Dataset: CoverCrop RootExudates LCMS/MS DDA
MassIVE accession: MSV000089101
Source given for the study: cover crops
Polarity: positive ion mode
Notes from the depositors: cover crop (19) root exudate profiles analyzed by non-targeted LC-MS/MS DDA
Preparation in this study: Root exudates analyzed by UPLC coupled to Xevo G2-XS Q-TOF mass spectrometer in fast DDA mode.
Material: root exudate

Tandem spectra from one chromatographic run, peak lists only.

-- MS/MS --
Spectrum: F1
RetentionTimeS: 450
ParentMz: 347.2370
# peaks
84.966 55%, 91.056 58%, 94.068 54%, 121.092 55%, 121.111 37%, 131.080 87%, 148.129 96%, 163.138 49%, 166.085 58%, 176.099 68%
179.105 38%, 180.051 61%, 210.939 37%, 213.108 100%, 218.151 42%, 225.160 54%, 231.186 41%, 248.073 41%, 250.123 45%, 254.256 47%
257.109 54%, 273.149 46%, 289.188 43%, 306.191 83%, 307.186 68%, 307.202 80%, 329.182 61%, 330.245 39%

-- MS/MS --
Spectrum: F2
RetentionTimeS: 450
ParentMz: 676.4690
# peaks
59.048 7%, 89.057 9%, 89.064 8%, 101.057 11%, 103.077 100%, 115.078 7%, 117.090 7%, 117.097 8%, 129.099 8%, 133.094 14%
147.101 47%, 147.110 18%, 159.100 7%, 161.114 25%, 161.122 23%, 162.119 8%, 205.144 32%, 219.159 31%, 256.180 9%, 263.186 31%
291.185 6%, 321.227 9%, 325.234 12%, 379.280 6%, 409.270 7%, 576.135 8%, 659.472 12%, 676.463 11%

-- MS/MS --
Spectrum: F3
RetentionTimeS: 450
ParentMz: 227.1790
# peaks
65.036 10%, 67.059 16%, 80.053 10%, 81.953 12%, 100.045 11%, 101.967 14%, 131.062 23%, 136.086 13%, 141.056 12%, 143.034 20%
143.082 18%, 148.112 11%, 153.032 37%, 159.082 12%, 159.105 16%, 166.078 18%, 173.121 10%, 180.088 38%, 183.122 15%, 184.086 19%
185.099 17%, 193.094 15%, 194.096 10%, 195.113 23%, 198.037 25%, 212.056 100%, 213.055 99%, 213.066 90%

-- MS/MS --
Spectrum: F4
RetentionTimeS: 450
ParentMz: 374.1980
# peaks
91.057 29%, 93.075 34%, 111.086 55%, 115.094 64%, 129.074 28%, 147.113 55%, 160.090 57%, 166.112 29%, 199.113 34%, 200.112 36%
218.109 45%, 223.037 32%, 232.132 92%, 232.145 48%, 233.079 52%, 251.153 29%, 256.093 42%, 274.119 46%, 274.853 39%, 292.223 100%
298.341 35%, 315.181 40%, 333.164 69%, 333.175 82%, 333.196 60%, 334.183 48%, 335.176 43%, 341.403 29%

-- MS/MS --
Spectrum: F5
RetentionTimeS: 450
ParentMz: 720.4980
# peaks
59.051 19%, 89.060 33%, 101.062 28%, 101.069 13%, 103.074 29%, 103.079 50%, 129.090 12%, 133.081 24%, 133.089 25%, 145.087 20%
147.101 100%, 161.117 47%, 161.127 19%, 189.111 12%, 192.129 12%, 205.147 76%, 207.169 11%, 219.153 22%, 219.164 14%, 263.187 14%
277.203 13%, 307.208 23%, 365.243 16%, 409.284 14%, 471.361 11%, 521.191 15%, 704.490 25%, 720.509 85%

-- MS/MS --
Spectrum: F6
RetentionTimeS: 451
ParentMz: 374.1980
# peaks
109.103 24%, 112.114 43%, 114.099 36%, 157.095 65%, 206.053 28%, 209.134 55%, 214.161 46%, 224.125 27%, 232.125 31%, 239.081 29%
244.092 29%, 260.095 41%, 260.170 37%, 265.236 28%, 275.222 34%, 286.219 26%, 289.190 56%, 292.167 25%, 296.204 28%, 298.864 30%
306.128 29%, 318.146 30%, 324.043 31%, 333.169 24%, 333.185 41%, 334.179 100%, 334.196 33%, 338.301 62%

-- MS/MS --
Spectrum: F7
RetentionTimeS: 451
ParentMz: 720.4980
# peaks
59.051 12%, 89.059 52%, 101.061 25%, 103.073 37%, 103.078 44%, 117.092 24%, 133.086 31%, 133.096 12%, 147.099 36%, 147.105 100%
147.117 14%, 159.103 12%, 161.114 52%, 161.123 37%, 175.128 14%, 191.127 28%, 199.146 12%, 205.148 69%, 219.163 38%, 249.165 19%
263.184 14%, 270.906 22%, 351.242 23%, 366.249 15%, 410.271 17%, 561.820 15%, 622.320 13%, 704.488 18%

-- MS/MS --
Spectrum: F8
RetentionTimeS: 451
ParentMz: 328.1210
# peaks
98.984 100%, 112.116 4%, 122.066 5%, 138.058 4%, 161.095 6%, 178.088 5%, 203.064 4%, 203.079 12%, 219.143 5%, 221.089 5%
244.180 4%, 266.255 5%, 282.201 6%, 287.162 5%, 310.245 11%, 312.197 5%

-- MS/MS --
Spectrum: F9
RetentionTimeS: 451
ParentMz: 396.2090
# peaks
83.027 26%, 93.070 29%, 107.091 18%, 110.035 100%, 110.047 19%, 123.045 80%, 138.122 18%, 181.062 42%, 189.096 27%, 207.144 18%
209.078 20%, 209.115 18%, 210.090 41%, 210.111 17%, 211.099 22%, 237.116 26%, 238.119 16%, 243.141 35%, 248.148 26%, 263.130 16%
315.232 22%, 326.230 21%, 337.203 21%, 355.203 18%, 356.106 17%, 379.230 34%, 389.664 17%, 396.204 17%

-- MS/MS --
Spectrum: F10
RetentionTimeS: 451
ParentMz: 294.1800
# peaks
91.064 4%, 93.074 5%, 107.088 5%, 119.089 7%, 121.110 7%, 123.120 10%, 129.032 4%, 131.093 6%, 149.097 100%, 151.113 62%
153.091 17%, 166.120 5%, 177.092 9%, 253.161 4%, 264.182 4%, 279.201 9%

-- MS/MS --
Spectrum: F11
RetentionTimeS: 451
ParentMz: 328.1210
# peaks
80.975 4%, 81.070 4%, 98.066 10%, 98.984 100%, 109.064 5%, 109.103 4%, 149.113 5%, 155.007 4%, 190.127 4%, 191.130 5%
193.059 9%, 196.058 4%, 214.174 4%, 234.152 6%, 247.150 8%, 265.185 4%, 268.242 7%, 286.177 6%, 287.038 4%, 310.257 28%
311.260 9%

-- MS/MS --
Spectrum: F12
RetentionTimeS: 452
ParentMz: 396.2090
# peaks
86.063 22%, 103.072 24%, 110.033 88%, 110.038 47%, 112.073 23%, 114.096 35%, 123.036 31%, 139.026 21%, 141.067 32%, 147.101 20%
149.081 21%, 174.053 23%, 187.100 23%, 195.088 23%, 203.127 25%, 210.086 27%, 211.094 100%, 223.144 36%, 227.164 29%, 236.082 25%
237.113 48%, 238.139 26%, 240.196 35%, 250.089 23%, 275.204 25%, 293.265 25%, 317.162 21%, 367.198 26%

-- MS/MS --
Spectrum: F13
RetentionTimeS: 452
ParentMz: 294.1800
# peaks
83.085 43%, 105.073 24%, 107.091 11%, 119.088 12%, 121.100 11%, 123.114 20%, 135.084 11%, 143.089 12%, 149.093 93%, 149.102 87%
151.105 27%, 151.112 100%, 151.124 20%, 152.117 10%, 153.086 9%, 153.097 24%, 163.156 14%, 163.981 9%, 209.126 10%, 217.121 8%
221.118 11%, 236.106 11%, 251.170 19%, 253.081 8%, 253.164 29%, 261.132 10%, 276.234 11%, 279.204 14%

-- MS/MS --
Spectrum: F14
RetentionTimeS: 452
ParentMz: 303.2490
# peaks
139.124 100%, 140.127 5%, 159.048 4%, 221.202 59%, 222.205 6%, 285.240 11%, 286.258 8%

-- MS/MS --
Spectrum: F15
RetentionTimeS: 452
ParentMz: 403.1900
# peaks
116.068 78%, 123.123 26%, 153.089 40%, 178.098 24%, 187.108 100%, 195.101 30%, 203.068 35%, 205.142 28%, 232.118 27%, 245.078 26%
245.119 28%, 249.076 37%, 250.141 41%, 264.244 26%, 270.136 36%, 277.141 30%, 277.207 24%, 287.163 28%, 301.156 26%, 304.151 24%
321.221 27%, 321.979 23%, 333.144 29%, 342.257 37%, 347.125 28%, 367.190 30%, 373.194 27%, 403.187 44%

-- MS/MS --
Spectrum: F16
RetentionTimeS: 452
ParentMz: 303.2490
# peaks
95.086 6%, 95.093 4%, 97.995 4%, 105.076 4%, 115.051 6%, 139.124 100%, 142.079 6%, 201.096 6%, 215.040 4%, 217.071 9%
219.154 5%, 221.137 4%, 221.201 53%, 221.213 13%, 222.189 7%, 222.206 14%, 226.071 8%, 246.150 7%, 254.098 4%, 261.129 4%
263.148 9%, 263.155 4%, 263.178 6%, 285.244 8%, 286.166 6%

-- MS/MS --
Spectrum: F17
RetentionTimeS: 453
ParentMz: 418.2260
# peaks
109.098 36%, 112.111 62%, 121.066 41%, 123.077 37%, 138.069 38%, 141.033 75%, 145.103 100%, 149.097 50%, 186.045 41%, 213.069 49%
213.165 75%, 226.124 41%, 231.150 39%, 235.161 53%, 248.126 55%, 254.197 47%, 255.064 38%, 301.150 41%, 317.178 37%, 327.186 43%
331.199 54%, 336.201 55%, 336.253 45%, 345.177 70%, 377.229 39%, 383.216 37%, 401.284 54%, 402.185 38%

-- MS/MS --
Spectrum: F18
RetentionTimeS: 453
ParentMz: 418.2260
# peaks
112.113 50%, 114.104 45%, 161.125 40%, 164.079 43%, 180.117 38%, 203.048 48%, 207.065 48%, 207.105 39%, 213.123 45%, 247.101 83%
258.125 49%, 259.231 42%, 283.103 57%, 318.248 43%, 319.139 58%, 321.300 47%, 329.804 61%, 330.281 45%, 345.154 55%, 346.198 89%
359.156 59%, 359.272 100%, 377.196 55%, 378.145 41%, 382.160 61%, 401.173 47%, 401.247 42%, 403.149 70%

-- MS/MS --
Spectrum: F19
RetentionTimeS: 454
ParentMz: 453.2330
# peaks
72.045 4%, 85.029 29%, 141.066 7%, 159.076 100%, 175.113 19%, 203.109 9%, 221.117 70%, 222.122 6%

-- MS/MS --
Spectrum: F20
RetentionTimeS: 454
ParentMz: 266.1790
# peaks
83.086 4%, 84.047 5%, 99.047 9%, 105.069 4%, 109.101 5%, 112.112 19%, 127.111 16%, 145.063 6%, 150.031 5%, 151.074 5%
155.108 16%, 184.133 100%, 185.071 6%, 185.135 7%, 194.095 5%, 196.116 5%, 208.043 6%, 209.070 4%, 250.073 8%, 251.108 6%
264.176 4%

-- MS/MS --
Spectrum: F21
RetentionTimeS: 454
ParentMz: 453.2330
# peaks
85.029 26%, 141.068 5%, 159.076 100%, 175.113 18%, 203.106 6%, 221.117 68%, 222.121 6%

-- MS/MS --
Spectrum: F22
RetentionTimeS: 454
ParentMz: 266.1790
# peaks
83.089 10%, 91.033 6%, 99.047 16%, 109.099 6%, 112.109 14%, 121.099 6%, 127.105 7%, 127.115 20%, 155.105 15%, 155.115 9%
155.149 5%, 165.060 6%, 180.082 6%, 184.133 100%, 184.144 30%, 191.101 7%, 195.108 6%, 201.030 10%, 208.077 9%, 211.058 6%
222.121 5%, 223.148 7%, 224.114 12%, 236.146 8%, 237.156 7%, 250.159 8%, 251.167 10%, 253.191 7%

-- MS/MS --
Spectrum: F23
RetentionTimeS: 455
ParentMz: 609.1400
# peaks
149.023 14%, 171.003 5%, 207.067 13%, 229.048 97%, 256.210 6%, 265.100 6%, 355.073 11%, 355.087 6%, 413.124 100%, 414.119 16%
414.141 6%, 435.106 76%, 436.105 14%, 436.124 13%, 471.162 5%, 471.182 6%, 472.173 8%, 539.380 7%, 606.227 6%

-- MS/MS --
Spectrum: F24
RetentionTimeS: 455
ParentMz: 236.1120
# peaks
206.094 10%, 220.108 8%, 220.117 12%, 221.120 100%, 222.123 12%

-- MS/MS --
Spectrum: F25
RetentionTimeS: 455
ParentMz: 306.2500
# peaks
103.046 34%, 108.092 17%, 110.024 34%, 124.040 16%, 125.109 100%, 130.074 15%, 135.118 16%, 163.113 17%, 178.122 37%, 181.075 22%
187.040 14%, 188.097 14%, 188.107 33%, 191.090 14%, 195.108 13%, 206.110 13%, 206.127 31%, 208.090 16%, 218.071 18%, 224.215 69%
225.133 17%, 225.207 26%, 246.222 17%, 249.153 18%, 258.139 13%, 264.194 40%, 288.271 14%, 290.143 22%

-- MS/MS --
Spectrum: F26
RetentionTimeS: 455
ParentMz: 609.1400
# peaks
149.023 12%, 158.057 5%, 171.008 5%, 207.069 19%, 229.047 100%, 230.051 4%, 247.102 10%, 265.101 9%, 297.045 9%, 297.060 5%
355.080 18%, 413.120 91%, 414.124 22%, 421.154 4%, 435.105 61%, 436.108 18%, 471.171 4%, 511.165 5%, 551.106 4%

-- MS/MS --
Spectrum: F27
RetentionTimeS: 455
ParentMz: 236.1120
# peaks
220.110 14%, 221.120 100%, 222.129 7%

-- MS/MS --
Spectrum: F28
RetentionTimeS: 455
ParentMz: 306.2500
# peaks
96.047 63%, 120.089 25%, 124.043 17%, 125.106 100%, 125.114 69%, 135.125 35%, 161.057 18%, 168.066 16%, 168.077 21%, 169.150 17%
178.118 16%, 183.159 18%, 188.105 88%, 188.114 37%, 191.038 20%, 196.136 28%, 205.143 17%, 206.067 20%, 206.118 22%, 218.081 21%
223.047 16%, 224.127 42%, 224.212 75%, 246.186 19%, 253.135 16%, 278.188 15%, 278.210 16%, 279.221 26%

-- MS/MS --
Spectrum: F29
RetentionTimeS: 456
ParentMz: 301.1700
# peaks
139.076 100%, 140.082 5%

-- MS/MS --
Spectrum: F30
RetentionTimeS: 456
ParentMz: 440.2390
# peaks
95.087 32%, 98.102 55%, 101.058 33%, 111.051 46%, 149.025 45%, 175.150 44%, 184.173 48%, 189.056 29%, 191.155 100%, 207.077 32%
210.140 28%, 210.147 56%, 229.178 33%, 243.003 28%, 260.256 51%, 276.205 27%, 287.198 35%, 297.044 34%, 297.056 49%, 317.132 39%
348.654 34%, 354.661 31%, 366.259 33%, 383.694 35%, 387.941 45%, 395.184 36%, 399.179 29%, 400.218 47%
